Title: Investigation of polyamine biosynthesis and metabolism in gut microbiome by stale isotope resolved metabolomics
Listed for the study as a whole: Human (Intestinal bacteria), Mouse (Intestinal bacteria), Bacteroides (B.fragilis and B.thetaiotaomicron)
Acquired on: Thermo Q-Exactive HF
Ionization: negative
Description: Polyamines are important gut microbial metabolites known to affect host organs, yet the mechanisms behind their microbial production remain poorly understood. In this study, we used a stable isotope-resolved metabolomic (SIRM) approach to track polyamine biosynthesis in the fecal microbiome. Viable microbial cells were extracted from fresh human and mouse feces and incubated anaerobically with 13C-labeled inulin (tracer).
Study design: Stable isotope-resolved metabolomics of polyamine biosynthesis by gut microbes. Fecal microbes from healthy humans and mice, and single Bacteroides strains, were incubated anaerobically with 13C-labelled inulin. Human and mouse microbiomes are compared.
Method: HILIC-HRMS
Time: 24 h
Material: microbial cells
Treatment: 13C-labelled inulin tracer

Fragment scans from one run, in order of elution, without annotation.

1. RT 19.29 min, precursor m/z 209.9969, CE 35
<mass_to_charge>170.985 166.991 166.052 142.990 121.027 109.115 104.994 83.119 68.993</mass_to_charge>
<height>27 53 100 47 59 10 21 12 78</height>

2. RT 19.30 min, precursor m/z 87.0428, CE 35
<mass_to_charge>87.043 87.007 85.997</mass_to_charge>
<height>100 1 1</height>

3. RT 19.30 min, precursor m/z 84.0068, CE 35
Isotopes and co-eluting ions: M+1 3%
<mass_to_charge>79.230 65.748 61.707 59.204</mass_to_charge>
<height>80 74 100 85</height>

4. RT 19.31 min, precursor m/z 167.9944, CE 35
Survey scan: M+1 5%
<mass_to_charge>69.997 68.994</mass_to_charge>
<height>3 100</height>

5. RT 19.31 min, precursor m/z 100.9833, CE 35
<mass_to_charge>61.986 60.991 56.994</mass_to_charge>
<height>8 35 100</height>

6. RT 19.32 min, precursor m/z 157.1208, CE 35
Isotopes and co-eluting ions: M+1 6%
<mass_to_charge>157.121 116.926 115.154 113.058 97.064 90.969</mass_to_charge>
<height>100 1 1 2 1 23</height>

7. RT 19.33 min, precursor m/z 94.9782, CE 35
<mass_to_charge>94.978 92.999 77.967 76.968</mass_to_charge>
<height>100 1 2 37</height>

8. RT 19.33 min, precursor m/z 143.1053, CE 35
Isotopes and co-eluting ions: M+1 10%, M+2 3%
<mass_to_charge>143.105 99.923 99.043 83.012 80.914 78.998 70.006</mass_to_charge>
<height>100 4 1 1 1 1 1</height>

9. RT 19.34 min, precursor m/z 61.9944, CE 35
<mass_to_charge>61.986 60.991</mass_to_charge>
<height>33 100</height>

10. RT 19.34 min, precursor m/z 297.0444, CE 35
<mass_to_charge>297.045 283.994 282.993 282.013 281.013 265.982 264.982 223.026 150.007 149.007 92.999 89.040 74.988</mass_to_charge>
<height>90 2 9 5 28 8 52 6 5 100 3 1 3</height>

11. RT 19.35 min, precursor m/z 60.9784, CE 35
<mass_to_charge>60.991</mass_to_charge>
<height>100</height>

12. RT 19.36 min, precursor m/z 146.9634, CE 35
<mass_to_charge>68.994 61.986</mass_to_charge>
<height>2 100</height>

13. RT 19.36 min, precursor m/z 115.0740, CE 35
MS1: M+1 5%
<mass_to_charge>115.074 91.966 84.015 83.012 79.955 71.048 71.012 68.024 59.983 59.012</mass_to_charge>
<height>100 1 1 22 1 1 19 1 1 1</height>

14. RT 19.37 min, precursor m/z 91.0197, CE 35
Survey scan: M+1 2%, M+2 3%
<mass_to_charge>91.020 75.988 75.960 74.989 59.965</mass_to_charge>
<height>29 4 6 100 5</height>

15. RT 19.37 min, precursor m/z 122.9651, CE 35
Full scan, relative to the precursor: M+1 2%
<mass_to_charge>122.965 114.962 95.011 94.035 71.009 59.983 56.994 52.017</mass_to_charge>
<height>4 4 2 7 1 19 100 2</height>

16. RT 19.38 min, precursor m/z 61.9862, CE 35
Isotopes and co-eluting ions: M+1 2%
<mass_to_charge>61.986 60.991</mass_to_charge>
<height>28 100</height>

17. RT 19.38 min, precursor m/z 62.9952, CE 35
<mass_to_charge>62.995 61.986</mass_to_charge>
<height>12 100</height>

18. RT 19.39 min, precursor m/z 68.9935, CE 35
<mass_to_charge>69.050 68.994</mass_to_charge>
<height>1 100</height>

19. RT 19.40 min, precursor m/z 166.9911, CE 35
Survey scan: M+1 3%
<mass_to_charge>166.991 68.994</mass_to_charge>
<height>6 100</height>

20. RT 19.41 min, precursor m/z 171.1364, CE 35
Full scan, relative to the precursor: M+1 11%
<mass_to_charge>171.136 127.074 65.994</mass_to_charge>
<height>100 11 2</height>

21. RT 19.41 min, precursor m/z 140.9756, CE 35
<mass_to_charge>140.976 101.059 99.079 78.916 74.991 74.000 73.108 60.991 57.032 56.994 53.901</mass_to_charge>
<height>15 11 16 8 13 7 8 28 7 100 8</height>

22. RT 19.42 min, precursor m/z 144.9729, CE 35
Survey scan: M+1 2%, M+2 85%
<mass_to_charge>102.053 101.979 100.983 71.048 71.009 61.986 60.991 58.998 56.994</mass_to_charge>
<height>1 5 12 2 2 16 10 1 100</height>

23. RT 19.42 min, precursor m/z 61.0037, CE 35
<mass_to_charge>60.991</mass_to_charge>
<height>100</height>

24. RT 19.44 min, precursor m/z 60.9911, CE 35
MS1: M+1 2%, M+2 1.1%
<mass_to_charge>60.991 55.946</mass_to_charge>
<height>100 1</height>

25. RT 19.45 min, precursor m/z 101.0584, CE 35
<mass_to_charge>101.058 61.986 60.991 56.994</mass_to_charge>
<height>34 4 33 100</height>

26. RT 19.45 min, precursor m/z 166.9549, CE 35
<mass_to_charge>68.994</mass_to_charge>
<height>100</height>

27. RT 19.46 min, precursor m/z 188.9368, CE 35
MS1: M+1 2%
<mass_to_charge>188.937 164.033 162.957 120.043 114.963 59.983 56.994</mass_to_charge>
<height>69 2 5 5 3 12 100</height>

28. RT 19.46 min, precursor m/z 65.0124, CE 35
<mass_to_charge>65.012 63.991</mass_to_charge>
<height>100 2</height>

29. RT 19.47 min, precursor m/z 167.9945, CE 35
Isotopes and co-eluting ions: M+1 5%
<mass_to_charge>69.997 68.994</mass_to_charge>
<height>3 100</height>

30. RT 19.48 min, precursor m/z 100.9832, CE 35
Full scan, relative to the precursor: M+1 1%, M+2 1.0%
<mass_to_charge>61.986 60.991 56.994</mass_to_charge>
<height>1 38 100</height>

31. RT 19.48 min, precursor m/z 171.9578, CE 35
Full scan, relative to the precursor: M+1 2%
<mass_to_charge>154.946 146.836 127.074 100.903 98.965 65.994</mass_to_charge>
<height>19 13 79 12 12 100</height>

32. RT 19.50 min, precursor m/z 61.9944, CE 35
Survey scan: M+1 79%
<mass_to_charge>61.994 61.986 60.991</mass_to_charge>
<height>3 21 100</height>

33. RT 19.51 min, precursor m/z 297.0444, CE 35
<mass_to_charge>297.045 283.993 282.993 282.014 281.013 265.982 265.010 264.982 223.026 206.947 188.936 150.006 149.007 92.999 74.988</mass_to_charge>
<height>95 1 9 4 29 11 2 54 5 4 3 7 100 3 2</height>

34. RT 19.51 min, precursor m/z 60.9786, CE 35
<mass_to_charge>60.991</mass_to_charge>
<height>100</height>

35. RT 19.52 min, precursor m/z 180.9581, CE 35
<mass_to_charge>101.022 89.022 75.998 74.994 71.012</mass_to_charge>
<height>2 1 2 100 2</height>

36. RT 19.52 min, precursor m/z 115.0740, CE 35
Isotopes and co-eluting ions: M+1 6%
<mass_to_charge>115.074 84.034 83.012 71.048 71.012 66.949 59.983 59.012 56.994</mass_to_charge>
<height>100 1 24 1 15 1 11 1 6</height>

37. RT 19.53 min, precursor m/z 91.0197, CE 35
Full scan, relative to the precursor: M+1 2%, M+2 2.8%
<mass_to_charge>91.020 76.968 75.988 75.960 74.989 59.965</mass_to_charge>
<height>32 1 3 6 100 5</height>

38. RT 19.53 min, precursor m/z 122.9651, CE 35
<mass_to_charge>122.965 114.962 59.983 56.994</mass_to_charge>
<height>7 2 20 100</height>

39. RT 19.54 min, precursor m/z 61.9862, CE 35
<mass_to_charge>61.986 60.991</mass_to_charge>
<height>23 100</height>

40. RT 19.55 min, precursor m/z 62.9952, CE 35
<mass_to_charge>62.995 61.986</mass_to_charge>
<height>19 100</height>

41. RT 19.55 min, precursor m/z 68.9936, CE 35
<mass_to_charge>68.994 58.999</mass_to_charge>
<height>100 1</height>

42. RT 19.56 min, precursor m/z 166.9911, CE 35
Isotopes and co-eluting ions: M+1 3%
<mass_to_charge>166.991 140.976 122.966 69.997 68.994</mass_to_charge>
<height>7 2 1 1 100</height>

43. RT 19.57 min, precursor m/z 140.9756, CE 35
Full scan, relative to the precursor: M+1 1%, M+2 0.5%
<mass_to_charge>140.975 88.988 66.988 66.933 60.991 56.994</mass_to_charge>
<height>10 7 7 7 29 100</height>

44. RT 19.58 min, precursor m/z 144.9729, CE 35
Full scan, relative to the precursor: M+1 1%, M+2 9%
<mass_to_charge>100.984 84.479 79.138 70.872 67.125 64.159 60.991 56.994</mass_to_charge>
<height>17 2 2 2 2 2 9 100</height>

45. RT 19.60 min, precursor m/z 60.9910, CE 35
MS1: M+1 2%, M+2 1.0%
<mass_to_charge>60.991</mass_to_charge>
<height>100</height>

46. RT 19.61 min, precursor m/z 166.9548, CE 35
<mass_to_charge>140.976 122.965 68.994</mass_to_charge>
<height>3 1 100</height>

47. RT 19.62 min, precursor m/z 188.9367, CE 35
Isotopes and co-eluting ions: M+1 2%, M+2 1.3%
<mass_to_charge>188.937 162.958 114.962 59.983 56.994</mass_to_charge>
<height>70 7 7 13 100</height>

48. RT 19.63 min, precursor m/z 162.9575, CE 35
<mass_to_charge>162.958 147.028 140.976 122.965 96.986 74.994 71.009 56.994</mass_to_charge>
<height>10 1 54 19 2 1 1 100</height>

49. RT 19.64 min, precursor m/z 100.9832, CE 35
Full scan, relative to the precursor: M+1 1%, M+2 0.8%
<mass_to_charge>90.792 70.560 60.991 56.994</mass_to_charge>
<height>1 1 31 100</height>

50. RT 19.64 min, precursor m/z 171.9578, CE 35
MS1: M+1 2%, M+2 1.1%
<mass_to_charge>127.073 65.994</mass_to_charge>
<height>12 100</height>

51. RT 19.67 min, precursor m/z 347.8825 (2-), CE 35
<mass_to_charge>582.083 506.827 401.865 400.864 365.941 356.901 313.915 312.912 303.923 294.901 250.937 206.947 188.963 188.937 162.957 119.699 59.983 56.994</mass_to_charge>
<height>2 5 2 60 1 13 2 53 1 44 6 100 1 93 8 1 2 15</height>

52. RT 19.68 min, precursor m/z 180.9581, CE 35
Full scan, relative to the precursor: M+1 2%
<mass_to_charge>75.998 74.994</mass_to_charge>
<height>3 100</height>

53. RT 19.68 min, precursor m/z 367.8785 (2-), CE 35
<mass_to_charge>506.829 401.866 400.864 356.900 347.882 334.892 312.912 294.901 268.923 250.939 228.930 207.951 206.948 189.940 188.937 162.958 140.976 56.994</mass_to_charge>
<height>9 3 82 14 6 19 75 64 2 7 14 3 92 2 100 9 2 10</height>

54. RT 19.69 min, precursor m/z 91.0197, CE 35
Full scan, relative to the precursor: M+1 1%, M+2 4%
<mass_to_charge>91.020 75.988 75.960 74.989 59.965</mass_to_charge>
<height>24 4 4 100 4</height>

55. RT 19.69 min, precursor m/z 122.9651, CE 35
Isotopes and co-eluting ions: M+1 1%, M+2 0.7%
<mass_to_charge>122.965 114.963 92.861 59.983 56.994</mass_to_charge>
<height>9 4 1 23 100</height>

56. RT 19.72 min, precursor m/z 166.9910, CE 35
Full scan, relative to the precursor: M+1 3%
<mass_to_charge>166.991 140.976 122.965 68.994 60.991</mass_to_charge>
<height>7 5 2 100 1</height>

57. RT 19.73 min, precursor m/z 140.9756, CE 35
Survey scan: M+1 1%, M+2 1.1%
<mass_to_charge>140.976 122.965 60.991 56.994</mass_to_charge>
<height>10 9 27 100</height>

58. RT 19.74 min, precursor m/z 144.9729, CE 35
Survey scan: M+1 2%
<mass_to_charge>100.983 60.991 56.994</mass_to_charge>
<height>13 8 100</height>

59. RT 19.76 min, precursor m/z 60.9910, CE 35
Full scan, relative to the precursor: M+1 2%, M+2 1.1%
<mass_to_charge>60.991</mass_to_charge>
<height>100</height>

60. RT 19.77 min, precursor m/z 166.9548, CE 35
<mass_to_charge>140.976 122.965 69.997 68.994 60.991 56.994</mass_to_charge>
<height>5 2 1 100 2 1</height>
